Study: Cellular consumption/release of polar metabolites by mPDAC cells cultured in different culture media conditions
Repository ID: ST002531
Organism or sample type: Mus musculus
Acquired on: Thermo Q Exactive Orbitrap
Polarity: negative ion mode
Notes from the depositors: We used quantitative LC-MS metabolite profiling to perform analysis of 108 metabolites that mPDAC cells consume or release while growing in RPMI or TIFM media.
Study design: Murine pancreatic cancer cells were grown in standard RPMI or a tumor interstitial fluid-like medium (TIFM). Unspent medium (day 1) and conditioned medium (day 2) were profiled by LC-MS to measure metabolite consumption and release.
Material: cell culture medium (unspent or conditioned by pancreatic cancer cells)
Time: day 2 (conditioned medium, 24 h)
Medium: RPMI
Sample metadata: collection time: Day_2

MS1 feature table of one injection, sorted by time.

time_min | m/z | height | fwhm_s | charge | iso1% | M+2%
14.74 | 121.042 | 1.9e4 | 15 | - | - | -
14.76 | 94.978 | 1.1e5 | 33 | - | - | -
14.76 | 235.081 | 6.1e4 | 37 | - | - | -
14.76 | 196.091 | 2.4e4 | 26 | - | - | -
14.78 | 373.069 | 2.0e4 | 32 | - | - | -
14.78 | 292.202 | 2.0e4 | 73 | - | - | -
14.80 | 87.046 | 2.4e4 | 76 | - | - | -
14.80 | 98.805 | 2.0e4 | 31 | - | - | -
14.82 | 279.071 | 4.8e4 | 33 | - | - | -
14.82 | 331.003 | 2.0e4 | 14 | - | - | -
14.84 | 115.004 | 3.7e4 | 24 | - | - | -
14.84 | 116.026 | 2.0e4 | 54 | - | - | -
14.86 | 343.066 | 2.1e4 | 45 | - | - | -
14.88 | 172.952 | 7.6e4 | 32 | - | - | -
14.88 | 638.039 | 3.4e4 | 20 | - | - | -
14.88 | 234.930 | 2.1e4 | 38 | - | - | -
14.88 | 668.053 | 1.9e4 | 13 | - | - | -
14.90 | 172.967 | 5.9e4 | 26 | - | - | -
14.90 | 335.028 | 2.3e4 | 8 | - | - | -
14.90 | 865.169 | 2.1e4 | 10 | - | - | -
14.90 | 159.455 | 1.9e4 | 21 | - | - | -
14.94 | 314.933 | 2.3e4 | 40 | - | - | -
14.96 | 94.973 | 5.1e4 | 8 | - | - | -
14.96 | 194.898 | 3.3e4 | 8 | - | - | -
14.96 | 159.508 | 3.0e4 | 6 | - | - | -
14.98 | 662.392 | 2.4e4 | 35 | - | - | -
14.98 | 118.010 | 2.1e4 | 46 | - | - | -
15.02 | 423.985 | 3.0e4 | 7 | - | - | -
15.04 | 194.898 | 4.1e4 | 5 | - | - | -
15.04 | 239.873 | 2.1e4 | 56 | - | - | -
15.06 | 553.770 | 2.4e4 | 7 | - | - | -
15.08 | 159.511 | 4.0e4 | 29 | - | - | -
15.08 | 448.849 | 2.3e4 | 17 | - | - | -
15.10 | 94.993 | 1.7e5 | 7 | - | - | -
15.10 | 236.872 | 2.4e4 | 37 | - | - | -
15.10 | 350.360 | 2.0e4 | 56 | - | - | -
15.12 | 348.869 | 2.3e4 | 23 | - | - | -
15.12 | 115.922 | 2.1e4 | 16 | - | - | -
15.14 | 114.021 | 2.2e4 | 73 | - | - | -
15.16 | 291.896 | 4.7e4 | 48 | - | - | -
15.16 | 176.896 | 3.7e4 | 48 | - | - | -
15.16 | 553.828 | 2.3e4 | 8 | - | - | -
15.18 | 237.873 | 3.6e4 | 20 | - | - | -
15.18 | 127.949 | 1.9e4 | 40 | - | - | -
15.20 | 194.917 | 5.5e4 | 53 | - | - | -
15.20 | 172.967 | 4.4e4 | 28 | - | - | -
15.22 | 290.896 | 1.4e5 | 53 | - | - | -
15.22 | 194.915 | 3.9e4 | 46 | - | - | -
15.22 | 210.903 | 1.9e4 | 18 | - | - | -
15.24 | 369.874 | 3.2e4 | 47 | - | - | -
15.24 | 424.025 | 2.9e4 | 7 | - | - | -
15.26 | 428.841 | 5.6e4 | 57 | - | - | -
15.26 | 662.403 | 2.1e4 | 23 | - | - | -
15.28 | 351.863 | 6.2e4 | 42 | - | - | -
15.28 | 159.513 | 3.8e4 | 30 | - | - | -
15.28 | 115.004 | 3.7e4 | 11 | - | - | -
15.28 | 143.917 | 3.5e4 | 52 | - | - | -
15.28 | 193.913 | 2.4e4 | 37 | - | - | -
15.28 | 668.069 | 2.2e4 | 8 | - | - | -
15.28 | 312.852 | 2.0e4 | 29 | - | - | -
15.30 | 200.953 | 1.9e4 | 22 | - | - | -
15.32 | 270.891 | 6.6e4 | 45 | - | - | -
15.32 | 352.861 | 5.0e4 | 45 | - | - | -
15.32 | 138.021 | 2.0e4 | 40 | - | - | -
15.32 | 118.934 | 2.0e4 | 53 | - | - | -
15.34 | 114.935 | 1.1e5 | 46 | - | - | -
15.34 | 128.998 | 2.1e4 | 24 | - | - | -
15.34 | 492.561 | 2.0e4 | 57 | - | - | -
15.36 | 274.882 | 1.1e5 | 58 | - | - | -
15.36 | 368.874 | 6.7e4 | 51 | - | - | -
15.36 | 423.973 | 2.7e4 | 5 | - | - | -
15.36 | 334.995 | 2.3e4 | 6 | - | - | -
15.36 | 865.188 | 2.2e4 | 24 | - | - | -
15.38 | 99.926 | 2.6e4 | 47 | - | - | -
15.38 | 430.839 | 2.1e4 | 22 | - | - | -
15.38 | 275.882 | 2.0e4 | 53 | - | - | -
15.40 | 94.994 | 1.6e5 | 14 | - | - | -
15.40 | 118.928 | 7.5e4 | 51 | - | - | -
15.40 | 194.899 | 5.1e4 | 43 | - | - | -
15.40 | 446.852 | 4.1e4 | 48 | - | - | -
15.40 | 115.922 | 2.8e4 | 17 | - | - | -
15.42 | 112.041 | 1.9e4 | 27 | - | - | -
15.44 | 227.131 | 2.0e4 | 21 | - | - | -
15.46 | 94.972 | 3.4e4 | 17 | - | - | -
15.46 | 429.841 | 2.3e4 | 43 | - | - | -
15.46 | 211.099 | 2.1e4 | 73 | - | - | -
15.50 | 112.938 | 9.2e4 | 15 | - | - | -
15.50 | 118.952 | 1.9e4 | 64 | - | - | -
15.52 | 94.978 | 1.1e5 | 31 | - | - | -
15.52 | 172.952 | 5.1e4 | 24 | - | - | -
15.52 | 137.987 | 2.0e4 | 19 | - | - | -
15.54 | 159.571 | 1.9e4 | 39 | - | - | -
15.56 | 94.994 | 1.7e5 | 12 | - | - | -
15.56 | 124.041 | 1.9e4 | 33 | - | - | -
15.60 | 154.961 | 2.1e4 | 6 | - | - | -
15.60 | 520.813 | 2.0e4 | 22 | - | - | -
15.62 | 172.967 | 3.7e4 | 26 | - | - | -
15.62 | 105.039 | 2.0e4 | 24 | - | - | -
15.64 | 398.876 | 2.7e4 | 48 | - | - | -
15.64 | 139.977 | 2.4e4 | 31 | - | - | -
15.64 | 412.094 | 2.2e4 | 34 | - | - | -
15.70 | 667.999 | 2.0e4 | 10 | - | - | -
15.72 | 334.898 | 2.0e4 | 51 | - | - | -
15.74 | 94.994 | 1.8e5 | 12 | - | - | -
15.76 | 335.000 | 2.6e4 | 8 | - | - | -
15.78 | 159.518 | 2.6e4 | 10 | - | - | -
15.80 | 115.004 | 3.7e4 | 23 | - | - | -
15.80 | 211.099 | 2.1e4 | 15 | - | - | -
15.80 | 151.064 | 2.0e4 | 18 | - | - | -
15.82 | 172.952 | 4.2e4 | 21 | - | - | -
15.84 | 474.846 | 2.0e4 | 40 | - | - | -
15.86 | 523.379 | 1.9e4 | 11 | - | - | -
15.90 | 238.894 | 1.9e5 | 19 | - | - | -
15.90 | 318.861 | 4.2e4 | 19 | - | - | -
15.90 | 260.876 | 3.4e4 | 23 | - | - | -
15.90 | 252.926 | 2.6e4 | 24 | - | - | -
15.92 | 294.891 | 2.1e4 | 74 | - | - | -
15.92 | 261.024 | 1.9e4 | 11 | - | - | -
15.94 | 362.061 | 2.3e4 | 61 | - | - | -
15.94 | 662.399 | 2.0e4 | 18 | - | - | -
15.96 | 464.170 | 2.1e4 | 10 | - | - | -
15.96 | 138.021 | 1.9e4 | 12 | - | - | -
16.00 | 335.905 | 1.9e4 | 43 | - | - | -
16.02 | 94.994 | 2.1e5 | 7 | - | - | -
16.02 | 115.004 | 4.0e4 | 9 | - | - | -
16.02 | 172.967 | 4.0e4 | 9 | - | - | -
16.02 | 159.516 | 3.7e4 | 30 | - | - | -
16.02 | 335.006 | 2.1e4 | 7 | - | - | -
16.06 | 94.978 | 9.4e4 | 6 | - | - | -
16.06 | 865.180 | 2.3e4 | 24 | - | - | -
16.06 | 376.863 | 2.0e4 | 26 | - | - | -
16.08 | 159.514 | 3.6e4 | 40 | - | - | -
16.10 | 94.994 | 1.7e5 | 5 | - | - | -
16.10 | 212.930 | 2.0e4 | 35 | - | - | -
16.15 | 115.004 | 3.0e4 | 9 | - | - | -
16.19 | 166.959 | 9.3e4 | 100 | - | - | -
16.21 | 94.994 | 2.0e5 | 6 | - | - | -
16.23 | 340.995 | 2.7e4 | 13 | - | - | -
16.23 | 398.828 | 2.1e4 | 32 | - | - | -
16.29 | 172.967 | 3.6e4 | 13 | - | - | -
16.33 | 115.005 | 3.1e4 | 13 | - | - | -
16.35 | 553.776 | 2.3e4 | 7 | - | - | -
16.37 | 335.004 | 2.5e4 | 7 | - | - | -
16.39 | 94.994 | 2.0e5 | 7 | - | - | -
16.39 | 294.891 | 2.0e4 | 15 | - | - | -
